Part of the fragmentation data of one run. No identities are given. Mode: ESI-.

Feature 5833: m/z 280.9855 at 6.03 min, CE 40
{"mz": [116.9946,128.9949,144.9898,152.9952,164.9954,166.9918,173.0037,176.9965,185.0025,190.9920,192.9925,194.9867,197.0024,200.9966,204.9890,212.9962,214.9932,216.9919,218.8309,219.1750,221.0038,231.0062,232.9870,233.0098,240.9886,252.9930,260.9996,263.1649], "intensity": [118,68,54,42,67,127,64,45,50,60,43,136,66,96,146,81,48,89,52,129,137,44,193,59,999,66,516,99]}

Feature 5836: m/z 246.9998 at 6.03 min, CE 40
{"mz": [68.9951,78.9579,92.9946,113.0021,116.9959,118.9916,128.9948,130.9920,140.9947,154.9935,156.9903,159.0052,161.0011,166.9953,176.9968,178.9527,178.9920,180.9892,187.0021,190.9946,197.0049,198.9987,206.9871,207.0072,215.9645,218.9895,226.9931,247.0005], "intensity": [23,116,32,17,21,59,66,32,170,22,34,35,28,18,83,18,488,58,38,18,20,246,380,61,52,23,500,999]}

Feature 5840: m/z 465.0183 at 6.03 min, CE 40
{"mz": [78.9585,96.9596,108.9904,152.9962,185.0032,202.9947,209.0049,214.9949,215.1667,216.9917,223.0007,235.0009,248.9984,252.9884,272.9973,280.9826,288.9939,290.9882,300.9950,314.0821,320.9970,329.1051,341.0030,361.0152,375.2773,384.9961,397.0943,445.0119], "intensity": [429,157,145,229,145,164,145,275,232,167,182,212,154,853,241,569,171,183,999,173,611,405,446,432,145,156,160,309]}

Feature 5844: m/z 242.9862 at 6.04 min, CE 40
{"mz": [59.0132,92.9947,116.9947,118.9651,128.9948,132.9911,135.0059,146.9603,154.9941,155.0123,156.9897,163.0011,166.9919,174.9554,175.0018,176.9964,178.9946,182.9894,183.0078,194.9874,195.0070,202.9926,203.0133,214.9925,222.9830,223.0020,223.0208,242.9899], "intensity": [10,102,51,50,54,11,11,240,27,10,30,10,57,305,15,17,18,35,25,109,18,191,36,34,54,182,30,999]}

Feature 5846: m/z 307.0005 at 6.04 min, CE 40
{"mz": [92.9947,102.9557,116.9944,117.0333,131.0702,133.0302,134.0363,149.0596,152.9960,154.9919,160.0157,161.0233,173.0025,175.0393,178.9942,190.9925,193.0500,202.9954,214.7665,216.9890,218.9869,222.9986,226.9923,238.9923,240.9890,247.0032,266.9911,286.9990], "intensity": [64,108,54,69,165,62,799,85,75,61,423,70,82,999,54,135,734,64,104,334,149,52,160,110,97,156,713,332]}

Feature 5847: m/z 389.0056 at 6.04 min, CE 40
{"mz": [92.9956,116.9959,128.9971,152.9979,154.9939,166.9942,170.9886,173.0038,178.9925,204.9924,214.9960,216.9886,217.8386,233.0072,236.9954,244.9872,252.9938,264.9945,265.1232,280.9892,285.0017,288.9957,300.9914,308.9990,328.9937,348.9989,369.0021,389.0069], "intensity": [162,130,163,187,144,147,151,130,212,131,162,339,348,132,215,197,280,251,136,215,165,144,166,164,297,291,335,999]}

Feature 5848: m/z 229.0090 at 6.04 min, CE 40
{"mz": [68.9952,92.9946,94.9934,108.9896,116.9947,118.9920,130.9929,140.9948,142.9917,152.9973,159.0055,160.9866,161.0011,164.9973,168.9919,169.0108,173.0032,178.9922,180.9915,181.0101,188.9965,197.1194,200.9989,208.9854,209.0055,213.8907,213.9163,229.0122], "intensity": [33,345,21,116,80,61,21,282,194,34,46,46,327,27,131,34,23,235,173,205,541,23,45,185,601,131,31,999]}

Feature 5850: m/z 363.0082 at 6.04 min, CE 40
{"mz": [116.9959,158.9776,170.9870,175.0416,178.9941,190.9928,210.9992,214.9930,215.8300,218.9862,226.9953,228.9886,235.0018,238.9930,247.0024,254.9893,256.9828,258.9992,262.9919,266.9906,274.9930,283.0042,300.9914,302.9928,314.9923,322.9934,342.9990,363.0040], "intensity": [114,226,146,108,136,227,158,141,281,160,155,169,92,299,131,105,199,180,154,126,171,174,92,475,141,414,379,999]}

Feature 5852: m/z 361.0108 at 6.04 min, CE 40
{"mz": [89.0240,94.9944,140.9965,164.9972,166.9934,178.9944,204.9925,212.9986,214.9948,215.0897,215.1295,216.9893,225.0009,228.9917,233.0063,240.9927,252.9880,256.9860,261.0013,264.9936,272.9984,276.9929,280.9890,292.9914,300.9958,320.9970,341.0007,361.0062], "intensity": [119,92,136,93,91,131,93,114,130,113,144,170,116,130,96,101,574,100,104,116,231,100,394,149,533,542,464,999]}

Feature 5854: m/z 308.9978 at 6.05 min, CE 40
{"mz": [92.9956,104.9538,116.9962,152.9974,154.9922,173.0020,180.9918,200.9958,202.9925,204.9890,209.0051,216.1403,216.1671,218.9902,221.0055,224.9954,228.9931,229.0146,238.9969,240.9886,242.9906,245.0050,248.9978,260.9981,268.9887,269.0175,288.9957,291.2006], "intensity": [52,68,57,46,86,85,86,192,163,999,55,82,79,70,97,576,188,84,46,632,74,131,234,93,547,54,559,58]}

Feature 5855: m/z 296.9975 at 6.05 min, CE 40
{"mz": [68.9946,96.9599,112.9845,116.9946,132.9899,140.9948,142.9916,144.9906,161.0033,162.9987,173.0041,178.9922,180.9923,188.9986,190.9921,200.9992,206.9898,209.0025,216.9937,226.9940,228.9886,236.9958,240.9940,248.9959,256.9882,257.0182,268.9889,276.9951], "intensity": [683,47,999,96,70,146,61,68,58,63,51,85,49,101,157,47,43,120,99,99,492,122,50,203,662,80,52,493]}

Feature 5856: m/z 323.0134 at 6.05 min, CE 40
{"mz": [92.9947,116.9959,128.9955,130.9918,154.9921,166.9939,178.9920,190.9943,192.9889,194.9891,198.9985,206.9893,214.9925,216.9086,216.9891,219.0056,226.9961,235.0011,239.0137,242.9908,254.9899,262.9931,274.9992,282.9846,283.0101,302.9922,303.0212,305.1761], "intensity": [247,159,190,307,266,272,981,151,342,206,834,198,615,162,999,773,162,462,453,531,330,853,208,597,595,943,341,403]}

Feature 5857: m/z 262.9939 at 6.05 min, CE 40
{"mz": [92.9945,116.9945,128.9946,132.9898,154.9940,156.9898,166.9917,176.9957,178.9941,183.0081,187.0008,194.9871,195.0068,197.0048,198.9994,202.9921,203.0114,214.9924,215.0130,215.7492,219.1776,222.9827,223.0014,234.9991,242.9588,242.9896,243.0112,262.9966], "intensity": [56,72,176,40,35,105,177,46,101,34,35,303,50,34,39,423,53,203,38,85,32,150,508,40,40,999,243,537]}

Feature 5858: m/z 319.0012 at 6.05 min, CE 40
{"mz": [92.9947,104.9957,116.9947,154.9939,164.9962,166.9919,170.9868,182.9894,190.9949,194.9873,202.9925,204.9887,211.0020,214.9932,218.9898,222.9988,228.9888,230.9904,232.9834,234.9996,238.9923,250.9926,252.9932,259.0027,278.9914,290.9917,298.9923,319.0002], "intensity": [127,90,217,96,107,265,337,142,188,213,263,203,104,383,186,120,126,256,310,157,313,273,91,241,999,135,810,999]}

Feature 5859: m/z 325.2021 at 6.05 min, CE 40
{"mz": [68.9945,92.9949,94.9939,112.9847,128.9957,170.9864,171.1021,178.9917,190.9928,192.9914,197.0020,209.1187,214.9927,216.9924,218.9870,228.9885,240.9927,256.9882,264.9936,267.0659,276.9945,285.0002,289.1810,295.0612,304.9914,307.1926,310.0855,325.2028], "intensity": [213,182,202,191,306,249,177,188,280,211,163,150,197,280,209,279,176,438,832,182,201,464,356,816,670,199,397,999]}

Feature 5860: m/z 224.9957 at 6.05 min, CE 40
{"mz": [68.9945,89.0231,92.9946,108.9907,116.9945,118.9938,128.9948,130.9915,140.9966,149.0015,154.9918,156.9899,164.9975,165.0174,174.9982,176.9965,177.0170,184.9864,185.0038,185.0224,197.0047,204.9593,204.9688,204.9894,205.0091,208.9759,224.9960], "intensity": [35,41,36,23,35,22,69,37,23,34,162,136,107,22,40,179,20,74,151,21,43,30,32,999,170,58,659]}

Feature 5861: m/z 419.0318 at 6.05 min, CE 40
{"mz": [170.9881,178.9946,214.9919,216.9891,226.9954,228.9891,234.9993,247.0028,248.9995,252.9909,255.0060,266.9906,275.0146,290.9922,294.9859,295.0219,298.9977,302.9899,314.9922,315.0280,319.0000,330.9864,334.9994,338.9945,358.9964,373.2659,379.0034,399.0036], "intensity": [176,243,794,354,191,526,969,231,197,161,999,618,717,255,603,659,174,171,534,230,176,206,278,285,293,306,296,386]}

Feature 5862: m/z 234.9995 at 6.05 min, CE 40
{"mz": [68.9949,70.9929,92.9946,108.9904,116.9945,128.9946,140.9945,144.9910,147.0062,147.0820,149.0025,149.0604,164.9947,166.9920,167.0121,170.9884,174.9991,178.9919,187.0007,187.0190,191.1065,194.9872,195.0072,206.9895,207.0075,214.9930,215.0130,235.0019], "intensity": [32,27,56,38,212,201,71,34,32,40,33,58,74,442,71,36,58,86,111,44,114,637,118,106,29,999,167,756]}

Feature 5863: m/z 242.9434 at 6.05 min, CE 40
{"mz": [92.9946,116.9946,118.9652,128.9948,135.0057,146.9603,154.9921,155.0118,156.9902,163.0007,166.9919,174.9303,174.9554,175.0009,176.9961,178.9940,182.9888,183.0075,194.9873,195.0065,199.1357,202.9926,203.0134,214.9952,222.9828,223.0015,223.0207,242.9462], "intensity": [316,123,143,163,25,686,64,29,79,39,172,30,999,38,45,43,113,86,337,48,34,557,116,78,182,467,74,80]}

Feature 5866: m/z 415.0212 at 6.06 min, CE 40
{"mz": [59.0127,164.9969,178.9942,202.9920,205.0097,220.0320,222.9979,228.9913,230.9902,238.9955,240.9874,243.0078,243.1716,250.9932,259.0017,266.9903,271.0003,286.9955,291.0112,300.9934,311.0172,314.9941,326.9911,331.0222,334.9987,354.9898,375.0014,395.0026], "intensity": [162,161,213,719,164,341,613,164,352,178,385,198,387,999,154,188,779,155,498,165,327,322,219,286,165,311,423,420]}

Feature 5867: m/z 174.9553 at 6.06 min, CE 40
{"mz": [118.9651,132.0206,146.9602,154.9920,160.0157,160.9760,174.9554], "intensity": [296,25,999,104,83,44,156]}

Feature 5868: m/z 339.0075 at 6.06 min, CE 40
{"mz": [59.0126,92.9945,102.9991,116.9947,133.0283,164.9959,166.9924,185.0022,186.9992,200.0086,202.9925,204.9914,214.9933,215.1373,215.1637,221.1180,228.9883,230.9906,232.9870,238.9927,248.9948,250.9928,278.9914,290.9850,298.9987,319.0013,324.0620,339.0101], "intensity": [309,167,156,247,223,244,221,217,196,367,256,170,232,171,150,485,179,238,156,156,225,338,918,338,717,535,320,999]}

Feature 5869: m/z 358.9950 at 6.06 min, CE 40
{"mz": [92.9946,116.9962,166.9941,186.9981,202.9926,204.9917,207.0083,211.0026,215.7874,223.0011,223.0954,228.9930,230.9904,238.9955,240.9893,250.9975,252.9931,254.9857,268.9880,271.0014,274.9923,278.9919,290.9914,298.9932,300.9891,318.9884,338.9958,342.9672], "intensity": [121,88,63,105,193,100,70,72,248,103,188,72,152,64,117,234,139,999,69,134,328,334,332,274,71,346,360,100]}

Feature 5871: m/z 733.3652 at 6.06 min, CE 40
{"mz": [201.1974,300.9886,542.2832], "intensity": [328,999,365]}

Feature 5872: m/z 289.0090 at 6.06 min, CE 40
{"mz": [116.9945,135.0053,153.1277,154.9938,164.9958,173.0010,178.9920,180.9906,182.9874,185.0040,188.9961,197.1178,200.9964,202.9922,204.9913,205.0111,209.0051,214.1261,215.1284,218.9868,220.9860,221.0047,228.9886,238.9969,240.9885,248.9964,268.9879,269.0130], "intensity": [141,94,317,148,99,93,152,125,94,83,98,445,249,158,143,93,134,301,664,95,78,183,999,78,652,874,437,338]}

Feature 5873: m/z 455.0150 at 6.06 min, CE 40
{"mz": [59.0131,108.9905,112.9843,128.9971,170.9891,182.9881,202.9941,203.0138,214.9930,218.9885,223.0005,238.9965,240.9931,242.9886,256.7708,262.9926,290.9860,299.0004,301.0106,310.9917,331.0027,351.0107,374.9936,387.2428,394.9952,415.0038,435.0128,455.0203], "intensity": [130,101,365,97,87,88,109,112,82,82,145,106,339,124,100,85,999,91,127,480,327,296,159,163,169,255,255,783]}

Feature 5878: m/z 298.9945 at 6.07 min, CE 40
{"mz": [79.9562,92.9945,98.9547,116.9948,166.9917,182.9888,190.9923,192.9912,194.9889,202.9927,204.9893,211.0011,214.9933,215.0329,218.9868,228.9883,230.9898,232.9831,238.9932,250.9922,256.0375,259.0031,269.0461,278.9907,279.0246,282.9948,284.0330,298.9975], "intensity": [201,88,85,150,81,85,203,78,61,104,81,117,74,95,204,75,140,96,337,122,130,241,80,740,74,120,621,999]}

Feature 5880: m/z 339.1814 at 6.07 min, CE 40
{"mz": [59.0127,92.9947,116.9947,133.0286,164.9957,166.9921,185.0024,186.9990,200.0087,202.9923,214.9925,215.0318,221.1181,230.9862,232.9828,237.0557,248.9960,250.9931,254.9895,265.0506,271.0032,278.9908,280.0739,290.9846,298.9983,318.9992,324.0630,339.1812], "intensity": [460,141,145,152,164,116,155,119,246,183,144,104,791,157,120,103,140,215,114,273,107,627,256,236,470,325,311,999]}

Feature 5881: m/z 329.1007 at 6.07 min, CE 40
{"mz": [68.9946,96.9590,112.9846,133.0285,144.9926,151.0385,160.0159,161.0236,175.0391,177.0204,200.0084,200.9961,202.9948,214.1266,214.1531,221.0039,227.0347,228.9935,240.9887,249.0013,260.9986,268.9886,271.0247,288.9955,299.0199,308.9958,314.0461,314.0822], "intensity": [127,214,211,435,93,97,293,157,230,120,429,139,209,111,255,110,153,98,712,124,169,704,428,705,908,577,579,999]}

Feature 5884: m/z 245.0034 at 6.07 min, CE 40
{"mz": [116.9959,118.9943,128.9947,140.9950,149.0027,154.9938,156.9901,161.0012,164.9950,166.9939,174.9986,176.9960,178.9919,180.9910,183.1404,184.9862,185.0037,194.9867,197.0043,199.1358,204.9919,205.0102,214.1497,214.1753,216.9889,224.9990,225.0176,245.0072], "intensity": [63,59,290,105,68,136,205,103,110,57,78,363,792,106,52,114,241,120,197,67,999,409,175,63,793,875,223,753]}

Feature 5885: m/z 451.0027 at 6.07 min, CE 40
{"mz": [178.9942,190.9946,211.0013,214.1352,214.1747,216.9918,226.9928,228.9908,238.9951,240.9890,246.9995,260.9978,265.0508,267.0072,278.9856,287.0136,298.9962,300.9887,302.9889,306.9848,307.0208,326.9919,327.0271,339.0874,346.9978,367.0032,411.0057,430.9984], "intensity": [171,221,177,500,370,187,509,179,171,488,999,194,220,624,656,651,167,231,200,719,468,524,309,593,435,196,166,204]}

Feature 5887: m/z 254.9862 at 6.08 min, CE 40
{"mz": [59.0127,68.9946,92.9946,116.9947,128.9949,140.9947,151.0191,164.9953,166.9941,167.0125,175.0019,178.9921,187.0015,187.1329,190.9946,194.9895,195.0078,204.9914,205.0100,206.9897,207.0083,211.1364,214.9927,215.0125,216.7664,226.9926,235.0013,254.9900], "intensity": [28,37,152,36,55,43,14,32,108,22,15,57,40,22,17,146,42,44,19,84,21,19,313,52,15,33,213,999]}

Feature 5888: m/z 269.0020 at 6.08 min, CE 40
{"mz": [92.9954,107.0127,108.9894,116.9946,117.0334,132.9892,140.9948,149.0234,151.0027,152.9955,154.9917,161.0031,178.9921,180.9918,182.9871,188.9966,198.9999,200.9966,202.9927,204.9916,209.0028,213.7687,220.9830,221.0087,225.0556,228.9886,240.9887,248.9969], "intensity": [39,51,41,133,189,53,73,85,115,57,210,57,131,58,106,134,49,120,62,38,137,158,161,51,42,999,195,850]}

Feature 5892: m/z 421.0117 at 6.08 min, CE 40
{"mz": [92.9952,112.9855,128.9972,152.9967,154.9936,171.1018,178.9945,187.0013,190.9935,215.8451,215.8721,228.9917,248.9994,256.9877,264.9936,266.9893,276.9942,292.9866,297.0019,300.9838,312.9944,317.0021,340.9924,360.9977,375.2816,380.9957,400.9973,421.0100], "intensity": [187,175,185,140,240,536,155,137,140,250,397,454,256,257,230,195,287,147,273,148,166,149,229,244,259,234,410,999]}

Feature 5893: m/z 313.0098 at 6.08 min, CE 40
{"mz": [116.9960,140.9948,161.0032,176.9981,178.9922,185.0040,188.9962,197.0043,202.9953,204.9928,206.9875,209.0029,212.9991,216.9886,223.0023,224.9962,226.9965,228.9917,229.0124,233.0047,244.9875,252.9883,264.9942,269.0474,272.9994,292.9941,293.0074,301.0026], "intensity": [92,197,86,84,340,86,129,98,90,100,187,174,90,322,94,143,105,156,159,173,372,999,285,254,920,463,474,82]}

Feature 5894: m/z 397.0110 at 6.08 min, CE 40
{"mz": [178.9938,185.0041,197.0043,200.0105,202.9955,205.0111,212.9997,216.9920,233.0026,240.9885,249.0004,252.9902,253.0160,264.9930,268.9888,273.0236,288.9949,290.9919,300.9761,314.0455,314.0824,316.9930,329.1022,336.9988,356.9961,367.0485,376.9993,397.0103], "intensity": [122,193,100,112,114,182,181,118,393,304,137,132,272,94,187,201,238,207,95,97,234,295,560,337,330,97,329,999]}

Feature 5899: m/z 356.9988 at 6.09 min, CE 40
{"mz": [92.9946,94.9939,112.9842,116.9946,128.9956,154.9914,170.9882,180.9895,182.9887,190.9927,202.9921,204.9892,228.9883,232.9818,237.1131,240.9879,248.9968,252.9922,266.9853,268.9827,276.9945,288.9943,289.1064,290.9907,296.9977,316.9913,336.9994,357.0031], "intensity": [177,158,98,148,131,95,87,91,87,90,168,224,103,135,86,200,90,113,158,299,169,160,92,95,193,494,364,999]}

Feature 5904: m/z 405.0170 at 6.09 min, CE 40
{"mz": [92.9952,173.0028,190.9947,204.9904,213.8940,216.9918,228.9907,231.0072,238.9948,240.9890,248.9996,252.9932,254.9906,260.9954,268.9865,276.9935,278.9912,281.0023,296.9985,301.0132,304.9899,316.9888,321.0184,324.9974,344.9976,364.9959,385.0123,405.0121], "intensity": [61,50,59,53,444,56,60,63,52,999,48,66,79,731,49,94,99,693,78,245,113,55,113,185,185,219,262,541]}

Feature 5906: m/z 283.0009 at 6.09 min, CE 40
{"mz": [68.9950,92.9946,116.9946,128.9948,132.9893,156.9900,164.9977,166.9920,167.0124,176.9960,178.9939,179.0128,194.9872,195.0073,197.0049,198.9984,202.9923,214.9924,215.0122,216.9889,222.9832,223.0017,235.0005,242.9909,243.0154,254.9849,262.9980,263.0270], "intensity": [75,160,265,276,106,212,82,440,70,138,257,70,615,108,93,188,392,692,108,999,322,514,323,668,297,318,828,152]}

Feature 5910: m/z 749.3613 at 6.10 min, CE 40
{"mz": [59.0130,214.9483,214.9744,245.9090,300.9676,301.0034,462.6761,506.7657], "intensity": [173,438,999,103,159,315,135,111]}

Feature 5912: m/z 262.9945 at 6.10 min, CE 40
{"mz": [92.9944,116.9945,128.9948,132.9894,147.0067,149.0036,152.9973,154.9942,156.9897,166.9922,175.0016,176.9953,178.9923,183.0079,187.0004,194.9871,195.0058,199.0010,202.9922,214.9925,215.0138,216.9379,222.9828,223.0017,235.0003,242.9901,243.0159,262.9971], "intensity": [51,103,199,53,38,41,42,38,142,197,43,83,112,41,44,419,56,42,517,271,53,78,150,698,50,999,306,720]}

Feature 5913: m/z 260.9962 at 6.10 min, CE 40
{"mz": [92.9946,108.9905,116.9947,128.9950,130.9917,144.9900,152.9950,154.9916,164.9953,166.9917,173.0010,176.9958,180.9898,185.0034,190.9942,192.9913,193.0102,194.9868,197.0046,200.9967,204.9888,212.9951,213.0170,220.9855,221.0056,232.9829,240.9879,260.9957], "intensity": [60,33,98,57,62,67,62,301,48,91,124,50,107,40,75,115,80,102,42,220,101,70,45,171,295,139,999,872]}

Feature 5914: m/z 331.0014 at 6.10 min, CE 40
{"mz": [92.9953,116.9945,128.9963,140.9963,178.9922,194.9890,199.0014,202.9945,206.9877,214.9920,216.9885,222.9996,226.9922,230.9896,235.0013,240.9893,242.9906,244.9830,246.9984,250.9927,262.9976,264.9946,271.0012,283.0047,290.9912,302.9907,310.9917,331.0010], "intensity": [77,112,67,83,268,86,74,182,144,138,199,156,144,89,76,195,131,144,170,320,157,73,257,89,999,76,566,837]}

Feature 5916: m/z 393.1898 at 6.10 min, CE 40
{"mz": [79.9570,171.1022,178.9940,185.1174,190.9948,193.0863,207.1029,224.9998,228.9924,235.1369,240.9883,256.9872,264.9879,268.9868,276.9946,289.1458,289.1851,292.9894,301.0102,306.9857,312.9962,324.9978,325.2021,329.1732,332.9980,347.1840,352.9956,373.0026], "intensity": [157,333,147,223,152,170,158,142,163,146,267,153,408,148,152,159,253,290,177,145,266,157,999,338,341,336,389,420]}

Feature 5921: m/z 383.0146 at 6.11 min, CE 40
{"mz": [190.9924,200.0111,210.9985,218.9866,226.9961,228.9883,231.0086,237.0599,238.9934,247.0028,256.9884,259.0000,265.0507,266.9908,274.9923,276.9957,279.0114,280.0738,294.9876,299.0164,302.9930,314.9934,322.9927,324.0629,339.0868,342.9964,353.0730,362.9953], "intensity": [388,141,271,284,133,223,152,139,592,131,233,442,294,163,237,111,364,314,113,136,459,205,407,295,999,329,127,514]}

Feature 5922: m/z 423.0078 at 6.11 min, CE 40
{"mz": [92.9953,178.9948,190.9958,202.9939,216.1059,216.1324,223.0015,226.9956,228.9929,247.0020,248.9988,266.9896,274.9974,278.9858,298.9925,300.9851,302.9911,314.9926,316.9861,318.9998,322.9998,339.0079,342.9904,362.9962,377.2917,382.9922,403.0095,423.0039], "intensity": [71,87,111,90,195,171,71,100,154,72,140,100,72,999,746,109,73,159,86,370,123,133,224,232,235,213,286,721]}

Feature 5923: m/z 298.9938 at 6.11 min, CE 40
{"mz": [79.9562,92.9947,116.9945,154.9935,166.9918,182.9885,190.9924,192.9910,194.9894,202.9922,204.9892,211.0013,214.9928,218.9869,228.9883,230.9897,231.0114,232.9832,238.9929,248.9951,250.9923,256.0375,259.0027,278.9907,279.0253,282.9952,284.0328,298.9974], "intensity": [105,79,138,46,87,83,178,50,55,116,73,113,69,171,101,94,57,122,344,55,108,133,231,776,76,88,672,999]}

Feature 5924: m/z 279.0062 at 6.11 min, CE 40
{"mz": [68.9950,92.9946,94.9938,96.9588,116.9946,130.9915,132.9897,140.9952,142.9915,144.9906,152.9944,166.9934,180.9915,190.9922,192.9889,194.9891,202.9922,210.9997,214.9953,216.0773,218.9866,219.0077,228.9882,230.9893,231.0105,238.9933,250.9930,259.0015], "intensity": [64,140,64,328,232,206,147,121,100,60,115,82,84,640,325,65,116,347,67,192,627,104,121,181,191,999,106,842]}

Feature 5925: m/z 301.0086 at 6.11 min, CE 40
{"mz": [116.9963,128.9968,132.9901,134.0382,144.9901,164.9957,166.9923,176.9962,178.0271,183.1383,185.0016,190.9930,193.0500,194.9871,197.0025,200.9958,204.9921,212.9996,214.9925,216.9922,221.0038,232.9874,233.0113,240.9932,252.9938,255.0554,261.0006,281.0075], "intensity": [267,103,99,130,123,153,280,82,88,187,116,85,201,220,145,118,191,156,135,186,174,352,121,999,403,92,646,537]}

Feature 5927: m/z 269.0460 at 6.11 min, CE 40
{"mz": [68.9944,107.0126,116.9947,117.0336,132.9895,140.9947,149.0240,151.0026,152.9954,154.9917,161.0013,173.0016,178.9921,180.9917,182.9866,188.9966,199.0009,200.9966,202.9924,209.0028,214.1482,220.9863,221.0052,225.0553,228.9885,240.9888,248.9973,269.0492], "intensity": [47,37,98,128,44,53,65,82,44,174,46,39,101,38,89,104,33,92,42,134,103,141,45,38,749,149,614,999]}

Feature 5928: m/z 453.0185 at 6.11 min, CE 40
{"mz": [112.9845,128.9967,170.9884,171.1033,180.9723,197.0041,202.9940,204.9916,238.9950,240.9929,248.9603,252.9903,260.9973,268.9847,276.9924,288.9950,291.0309,297.0003,301.0084,309.0026,316.9507,324.9923,352.9902,372.9973,413.0060,421.1934,433.0150,453.0143], "intensity": [999,41,32,47,218,32,36,48,35,85,388,35,39,38,36,82,30,30,68,72,44,31,32,33,65,55,45,223]}

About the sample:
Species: Triticum aestivum
Acquired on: Thermo Q Exactive HF-X Orbitrap
Extract: 80% methanol
Method: negative polarity, C18
Material: grain
Strain: Zhoumai 22
This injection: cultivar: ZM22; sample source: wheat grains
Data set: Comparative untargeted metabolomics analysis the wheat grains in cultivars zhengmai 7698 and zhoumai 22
